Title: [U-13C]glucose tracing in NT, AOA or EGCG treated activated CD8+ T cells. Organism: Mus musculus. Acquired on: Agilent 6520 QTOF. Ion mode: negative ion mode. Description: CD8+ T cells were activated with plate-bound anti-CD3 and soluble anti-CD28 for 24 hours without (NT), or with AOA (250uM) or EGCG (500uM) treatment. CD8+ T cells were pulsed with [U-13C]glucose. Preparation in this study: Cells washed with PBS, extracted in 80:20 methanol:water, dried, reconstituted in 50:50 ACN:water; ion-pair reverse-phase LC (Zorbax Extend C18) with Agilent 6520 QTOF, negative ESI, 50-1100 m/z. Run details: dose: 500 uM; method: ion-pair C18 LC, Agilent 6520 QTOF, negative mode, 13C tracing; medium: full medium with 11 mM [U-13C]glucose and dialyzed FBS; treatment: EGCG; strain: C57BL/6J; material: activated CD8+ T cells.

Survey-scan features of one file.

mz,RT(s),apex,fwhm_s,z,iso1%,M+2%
1138.602,386,1.6e3,2,-,-,-
222.050,386,1.6e3,1,-,-,-
904.021,386,1.5e3,2,-,-,-
933.332,386,1.4e3,1,-,-,-
846.033,386,1.3e3,1,-,-,-
1220.567,386,1.3e3,3,-,-,-
1005.980,386,1.3e3,2,-,-,-
853.361,386,1.1e3,1,-,-,-
947.675,386,4.0e3,2,-,-,-
887.693,386,3.6e3,2,-,-,-
1007.650,386,3.5e3,2,-,-,-
1018.642,386,2.9e3,2,-,-,-
1067.631,386,2.7e3,2,-,-,-
1127.609,386,2.3e3,1,-,-,-
856.706,386,1.7e3,2,-,-,-
911.347,386,1.7e3,1,-,-,-
1198.583,386,1.6e3,2,-,-,-
871.363,386,1.6e3,1,-,-,-
926.000,386,1.5e3,1,-,-,-
944.008,386,1.5e3,1,-,-,-
1149.595,386,1.5e3,1,-,-,-
984.000,386,1.3e3,1,-,-,-
1063.962,386,1.3e3,2,-,-,-
1023.981,386,1.3e3,2,-,-,-
1031.310,386,1.3e3,1,-,-,-
824.051,386,1.3e3,1,-,-,-
1071.293,386,1.2e3,1,-,-,-
918.683,386,1.2e3,1,-,-,-
1143.937,386,1.1e3,2,-,-,-
1116.618,386,3.0e3,2,-,-,-
896.701,386,2.0e3,2,-,-,-
951.337,386,1.8e3,2,-,-,-
976.662,386,1.7e3,1,-,-,-
969.340,386,1.7e3,3,-,-,-
1016.648,386,1.7e3,2,-,-,-
698.767,386,1.7e3,3,-,-,-
1296.558,386,1.7e3,2,-,-,-
1096.625,386,1.6e3,2,-,-,-
864.040,386,1.6e3,2,-,-,-
1187.599,386,1.4e3,2,-,-,-
1336.544,386,1.3e3,2,-,-,-
1236.580,386,1.2e3,2,-,-,-
1416.511,386,1.1e3,1,-,-,-
458.845,386,1.1e3,1,-,-,-
291.065,386,3.4e3,2,-,-,-
954.686,386,3.3e3,2,-,-,-
962.015,386,2.9e3,2,-,-,-
1001.997,386,2.8e3,2,-,-,-
1176.599,386,2.8e3,2,-,-,-
1041.985,386,2.5e3,2,-,-,-
1165.606,386,2.5e3,2,-,-,-
1161.943,386,2.3e3,2,-,-,-
1121.960,386,2.2e3,2,-,-,-
882.047,386,2.0e3,2,-,-,-
1009.329,386,2.0e3,2,-,-,-
1314.564,386,1.9e3,1,-,-,-
889.369,386,1.9e3,2,-,-,-
1089.298,386,1.8e3,2,-,-,-
929.356,386,1.8e3,2,-,-,-
1169.275,386,1.8e3,2,-,-,-
1209.257,386,1.7e3,2,-,-,-
1049.312,386,1.7e3,2,-,-,-
1249.246,386,1.7e3,1,-,-,-
849.382,386,1.6e3,2,-,-,-
218.933,386,1.5e3,5,-,-,-
1321.888,386,1.4e3,2,-,-,-
338.890,386,1.4e3,4,-,-,-
842.055,386,1.3e3,2,-,-,-
1285.568,386,1.2e3,2,-,-,-
818.726,386,1.2e3,4,-,-,-
1136.617,386,1.1e3,2,-,-,-
988.009,386,1.1e3,1,-,-,-
296.082,387,4.2e3,2,-,-,-
994.673,387,3.9e3,2,-,-,-
112.023,387,3.6e3,2,-,-,-
1107.305,387,2.9e3,2,-,-,-
1020.005,387,2.5e3,1,-,-,-
900.050,387,2.5e3,1,-,-,-
922.028,387,2.4e3,2,-,-,-
1201.934,387,2.3e3,2,-,-,-
316.912,387,2.2e3,2,-,-,-
1241.921,387,2.1e3,2,-,-,-
1099.986,387,2.0e3,1,-,-,-
1225.594,387,1.7e3,2,-,-,-
505.838,387,1.6e3,2,-,-,-
1129.290,387,1.5e3,2,-,-,-
1289.235,387,1.5e3,1,-,-,-
1401.857,387,1.2e3,1,-,-,-
1067.975,387,1.2e3,1,-,-,-
1023.669,387,4.2e3,1,-,-,-
1017.972,387,4.1e3,2,-,-,-
892.719,387,4.1e3,1,-,-,-
947.358,387,3.9e3,2,-,-,-
1027.334,387,3.9e3,1,-,-,-
1067.321,387,3.7e3,1,-,-,-
1105.629,387,3.7e3,2,-,-,-
1012.678,387,3.7e3,1,-,-,-
907.376,387,3.5e3,1,-,-,-
1274.576,387,3.5e3,2,-,-,-
1074.644,387,3.3e3,2,-,-,-
1147.294,387,3.3e3,1,-,-,-
1143.628,387,3.0e3,1,-,-,-
980.020,387,2.8e3,1,-,-,-
1114.627,387,2.8e3,2,-,-,-
1139.962,387,2.7e3,1,-,-,-
1187.273,387,2.6e3,1,-,-,-
1194.599,387,2.6e3,2,-,-,-
1081.974,387,2.5e3,2,-,-,-
1214.599,387,2.5e3,2,-,-,-
1394.530,387,2.4e3,1,-,-,-
1234.590,387,2.4e3,2,-,-,-
874.715,387,2.4e3,2,-,-,-
1059.991,387,2.4e3,1,-,-,-
652.801,387,2.3e3,2,-,-,-
178.940,387,2.2e3,1,-,-,-
867.387,387,2.2e3,1,-,-,-
1354.553,387,2.0e3,1,-,-,-
1307.236,387,1.9e3,1,-,-,-
1267.248,387,1.9e3,1,-,-,-
1179.950,387,1.9e3,1,-,-,-
1203.608,387,1.8e3,1,-,-,-
1132.640,387,1.8e3,1,-,-,-
1227.258,387,1.8e3,2,-,-,-
952.693,387,1.8e3,2,-,-,-
1281.904,387,1.8e3,2,-,-,-
1347.224,387,1.7e3,1,-,-,-
436.868,387,1.7e3,2,-,-,-
1219.941,387,1.5e3,1,-,-,-
1252.594,387,1.5e3,1,-,-,-
1259.922,387,1.4e3,1,-,-,-
626.794,387,1.3e3,3,-,-,-
1361.871,387,1.3e3,2,-,-,-
1387.210,387,1.3e3,1,-,-,-
1072.648,387,1.3e3,1,-,-,-
1052.664,387,1.2e3,1,-,-,-
555.824,387,1.1e3,2,-,-,-
1372.550,387,1.1e3,1,-,-,-
1467.182,387,1.1e3,1,-,-,-
1083.652,387,3.8e3,1,1,16,-
940.031,387,2.5e3,1,-,-,-
832.738,387,1.8e3,1,-,-,-
1263.586,387,1.4e3,1,-,-,-
277.032,387,2.0e3,3,-,-,-
248.078,387,1.7e3,1,-,-,-
114.027,387,1.4e3,2,-,-,-
194.030,388,2.3e3,2,-,-,-
196.037,388,2.0e3,2,-,-,-
192.022,388,1.4e3,2,-,-,-
222.049,388,2.7e3,1,-,-,-
179.055,388,1.9e3,2,-,-,-
544.952,388,1.3e3,2,-,-,-
230.078,388,1.1e3,2,-,-,-
860.687,388,3.6e3,2,-,-,-
61.021,388,2.3e3,2,-,-,-
378.145,388,2.3e3,1,-,-,-
669.757,388,2.1e3,2,-,-,-
446.977,388,1.2e3,2,-,-,-
762.708,388,4.3e3,4,-,-,-
800.707,388,1.6e3,3,-,-,-
578.792,388,1.4e3,3,-,-,-
1002.626,388,1.1e3,2,-,-,-
642.750,389,3.8e3,4,-,-,-
680.745,389,2.0e3,4,-,-,-
560.784,389,1.4e3,3,-,-,-
926.636,389,1.1e3,2,-,-,-
522.792,389,3.1e3,4,-,-,-
328.879,389,3.0e3,4,-,-,-
380.853,389,2.2e3,4,-,-,-
544.773,389,1.9e3,3,-,-,-
904.651,389,1.7e3,2,-,-,-
784.691,389,1.7e3,3,-,-,-
322.913,389,2.8e3,4,-,-,-
374.884,389,2.1e3,4,-,-,-
464.853,389,1.7e3,4,-,-,-
732.721,389,1.4e3,2,-,-,-
734.754,389,1.3e3,4,-,-,-
448.838,389,3.2e3,4,-,-,-
352.902,390,4.2e3,4,-,-,-
426.856,390,4.0e3,4,-,-,-
390.901,390,1.4e3,4,-,-,-
470.819,390,2.5e3,3,-,-,-
396.863,390,2.4e3,3,-,-,-
606.789,390,1.5e3,3,-,-,-
416.827,390,1.5e3,4,-,-,-
134.865,390,2.1e3,6,-,-,-
710.736,390,1.9e3,3,-,-,-
214.933,390,1.6e3,4,-,-,-
394.845,390,1.9e3,5,-,-,-
132.867,390,1.7e3,6,-,-,-
180.973,391,2.1e3,4,-,-,-
274.887,391,2.1e3,5,-,-,-
156.925,391,1.9e3,5,-,-,-
244.896,391,1.5e3,5,-,-,-
102.956,391,2.2e3,4,-,-,-
536.787,391,1.4e3,4,-,-,-
342.875,391,1.2e3,3,-,-,-
222.917,391,1.2e3,3,-,-,-
318.876,392,2.1e3,3,-,-,-
132.945,392,1.5e3,5,-,-,-
111.019,393,2.9e3,2,-,-,-
296.893,393,1.5e3,1,-,-,-
361.094,393,1.5e3,1,-,-,-
296.081,393,1.1e3,2,-,-,-
295.078,393,3.3e3,3,-,-,-
192.022,393,1.8e3,3,-,-,-
529.909,393,1.6e3,2,1,39,-
625.879,393,1.4e3,2,-,-,-
767.820,393,1.3e3,3,-,-,-
194.030,393,3.0e3,3,-,-,-
217.040,393,1.7e3,3,-,-,-
197.038,393,1.4e3,3,-,-,-
179.056,393,1.4e3,3,-,-,-
236.014,393,1.3e3,1,-,-,-
291.000,393,1.3e3,3,-,-,-
505.921,394,4.2e3,2,-,-,-
407.945,394,4.1e3,2,-,-,-
289.993,394,2.9e3,2,-,-,-
196.035,394,2.8e3,3,-,-,-
507.928,394,2.5e3,2,1,36,-
168.027,394,2.2e3,2,-,-,-
388.975,394,2.0e3,2,-,-,-
409.952,394,2.0e3,2,-,-,-
204.004,394,1.7e3,3,-,-,-
290.996,394,1.6e3,1,-,-,-
647.858,394,1.6e3,3,-,-,-
363.983,394,1.4e3,3,-,-,-
527.904,394,2.8e3,2,1,19,-
389.975,394,2.1e3,3,-,-,-
271.021,394,2.1e3,3,-,-,-
216.039,394,2.0e3,3,-,-,-
435.038,394,1.8e3,2,1,31,-
578.988,394,1.7e3,2,1,44,59
461.034,394,1.7e3,2,-,-,-
576.981,394,1.5e3,1,1,29,-
206.007,394,1.3e3,2,-,-,-
462.038,394,1.1e3,2,-,-,-
214.033,394,4.1e3,3,1,17,-
387.969,394,3.7e3,3,-,-,-
249.039,394,3.1e3,3,-,-,-
457.020,394,2.8e3,2,1,30,-
459.028,394,2.5e3,2,-,-,-
460.032,394,1.5e3,2,-,-,-
359.045,394,1.5e3,1,-,-,-
323.107,394,1.5e3,3,-,-,-
439.051,394,1.4e3,2,-,-,-
479.005,394,1.3e3,2,1,34,-
481.013,394,1.1e3,3,-,-,-
321.101,394,4.4e3,2,-,-,-
337.061,394,3.9e3,2,1,27,-
339.069,394,3.6e3,2,-,-,-
322.105,394,3.2e3,2,-,-,-
132.048,394,3.2e3,2,-,-,-
341.076,394,2.4e3,2,-,-,-
437.045,394,1.8e3,2,-,-,-
342.080,394,1.6e3,2,-,-,-
325.113,394,1.1e3,2,-,-,-
105.066,395,3.3e3,2,-,-,-
340.074,395,2.1e3,2,-,-,-
133.051,395,1.6e3,2,-,-,-
131.046,395,3.7e3,3,-,-,-
104.062,395,3.5e3,2,-,-,-
687.929,395,1.5e3,2,-,-,-
450.023,395,3.4e3,2,-,-,-
567.974,395,2.4e3,1,-,-,-
569.982,395,1.7e3,1,-,-,-
499.099,395,1.7e3,2,-,-,-
501.104,395,1.4e3,1,-,-,-
332.070,395,3.1e3,3,-,-,-
331.067,395,3.0e3,3,-,-,-
333.073,395,1.5e3,3,-,-,-
549.005,395,1.3e3,2,-,-,-
663.141,396,3.0e3,2,1,62,40
779.088,396,2.9e3,2,1,49,68
755.100,396,1.9e3,2,1,39,-
681.110,396,1.4e3,3,1,48,91
783.100,396,1.1e3,2,1,65,40
757.106,396,2.4e3,2,1,59,98
272.089,396,1.9e3,2,-,-,-
644.170,396,1.7e3,2,1,37,-
274.095,396,1.4e3,2,-,-,-
679.103,396,1.2e3,3,1,59,-
404.053,396,4.4e3,2,1,28,-
406.059,396,3.4e3,2,1,37,-
777.083,396,1.8e3,2,1,52,-
288.066,396,1.2e3,2,-,-,-
382.074,397,4.3e3,2,1,31,-
384.080,397,3.6e3,2,1,40,-
431.053,397,2.7e3,3,-,-,-
782.098,397,1.4e3,2,-,-,-
386.085,397,1.6e3,2,-,-,-
408.066,397,1.5e3,1,1,42,-
432.053,397,1.3e3,3,-,-,-
547.999,397,3.5e3,4,1,40,-
550.005,397,1.4e3,4,-,-,-
643.969,397,1.3e3,3,-,-,-
667.964,397,1.2e3,4,-,-,-
665.954,397,2.0e3,2,-,-,-
667.960,397,1.3e3,3,-,-,-
248.973,398,2.1e3,3,-,-,-
569.981,398,1.8e3,2,1,33,-
785.908,398,1.3e3,1,-,-,-
687.936,398,1.1e3,2,-,-,-
74.024,398,1.6e3,3,-,-,-
456.845,398,4.4e3,7,-,-,-
554.823,398,3.0e3,7,-,-,-
203.066,398,2.9e3,1,-,-,-
119.044,398,1.7e3,2,-,-,-
259.091,399,2.7e3,2,-,-,-
254.025,399,1.1e3,3,-,-,-
357.969,399,2.9e3,2,-,-,-
176.009,399,2.5e3,2,-,-,-
478.827,399,2.4e3,5,-,-,-
477.928,399,1.6e3,2,-,-,-
499.909,399,1.2e3,2,-,-,-
221.052,399,2.6e3,4,-,-,-
305.998,399,2.2e3,2,-,-,-
385.960,399,1.2e3,2,-,-,-
718.745,399,1.7e3,4,-,-,-
274.886,399,1.5e3,5,-,-,-
394.845,399,1.2e3,4,-,-,-
598.786,400,1.9e3,5,-,-,-
134.866,400,1.5e3,7,-,-,-
352.901,400,1.1e3,4,-,-,-
306.901,400,1.4e3,4,-,-,-
322.912,400,1.1e3,2,-,-,-
154.928,400,4.2e3,5,-,-,-
254.926,400,2.3e3,4,-,-,-
358.869,400,1.4e3,4,-,-,-
284.915,400,3.8e3,5,-,-,-
176.003,400,1.7e3,2,-,-,-
816.723,400,1.4e3,6,-,-,-
696.763,401,2.3e3,6,-,-,-
467.888,401,1.1e3,3,-,-,-
114.991,401,1.1e3,4,-,-,-
576.804,401,3.6e3,7,-,-,-
232.943,401,3.0e3,5,-,-,-
102.956,401,1.6e3,5,-,-,-
132.867,401,1.5e3,7,-,-,-
180.975,401,1.2e3,5,-,-,-
108.012,401,3.6e3,3,-,-,-
156.926,401,1.4e3,4,-,-,-
69.069,401,1.2e3,7,-,-,-
347.931,401,1.2e3,2,-,-,-
283.056,401,1.2e3,3,-,-,-
226.982,401,1.2e3,6,-,-,-
227.972,401,2.4e3,2,-,-,-
132.945,401,1.5e3,6,-,-,-
674.780,402,1.7e3,6,-,-,-
98.973,402,1.1e3,8,-,-,-
210.964,403,2.1e3,2,-,-,-
196.036,403,2.0e3,7,-,-,-
192.017,403,1.4e3,1,-,-,-
202.022,403,1.3e3,1,-,-,-
194.029,404,2.0e3,7,-,-,-
273.970,404,1.8e3,7,-,-,-
276.101,404,1.4e3,5,-,-,-
371.947,404,4.2e3,6,1,25,-
195.031,404,3.7e3,8,-,-,-
194.027,404,2.3e3,2,-,-,-
267.071,404,1.7e3,4,-,-,-
412.024,404,1.6e3,4,-,-,-
493.915,404,1.2e3,3,-,-,-
373.954,404,2.3e3,6,-,-,-
491.906,404,1.9e3,5,-,-,-
374.960,404,1.7e3,5,-,-,-
218.033,404,1.5e3,4,-,-,-
349.967,404,1.3e3,6,-,-,-
513.887,404,1.2e3,6,-,-,-
252.993,404,3.6e3,6,-,-,-
410.018,404,3.2e3,4,-,-,-
309.078,404,1.4e3,4,-,-,-
393.929,405,2.3e3,6,-,-,-
117.013,405,3.3e3,3,-,-,-
311.039,405,2.3e3,4,-,-,-
431.999,405,1.6e3,4,-,-,-
364.118,405,1.2e3,2,-,-,-
411.021,405,2.5e3,4,-,-,-
312.042,405,1.7e3,4,-,-,-
91.051,405,1.6e3,3,-,-,-
71.014,405,1.5e3,3,-,-,-
233.016,405,3.8e3,4,-,-,-
114.017,405,2.9e3,3,-,-,-
445.077,405,2.2e3,3,-,-,-
444.075,405,2.1e3,3,-,-,-
447.085,405,2.0e3,3,-,-,-
234.019,405,1.8e3,4,-,-,-
428.993,405,1.5e3,4,-,-,-
310.033,405,1.3e3,4,-,-,-
89.044,405,4.1e3,3,-,-,-
256.002,405,2.4e3,5,-,-,-
118.016,405,2.1e3,3,-,-,-
309.030,405,2.0e3,4,-,-,-
294.072,406,2.4e3,4,1,30,-
446.082,406,2.0e3,3,-,-,-
116.019,406,1.9e3,4,-,-,-
430.998,406,1.9e3,5,-,-,-
443.072,406,1.1e3,3,-,-,-
448.087,406,1.8e3,3,-,-,-
409.015,406,4.1e3,4,-,-,-
407.008,406,3.8e3,4,-,-,-
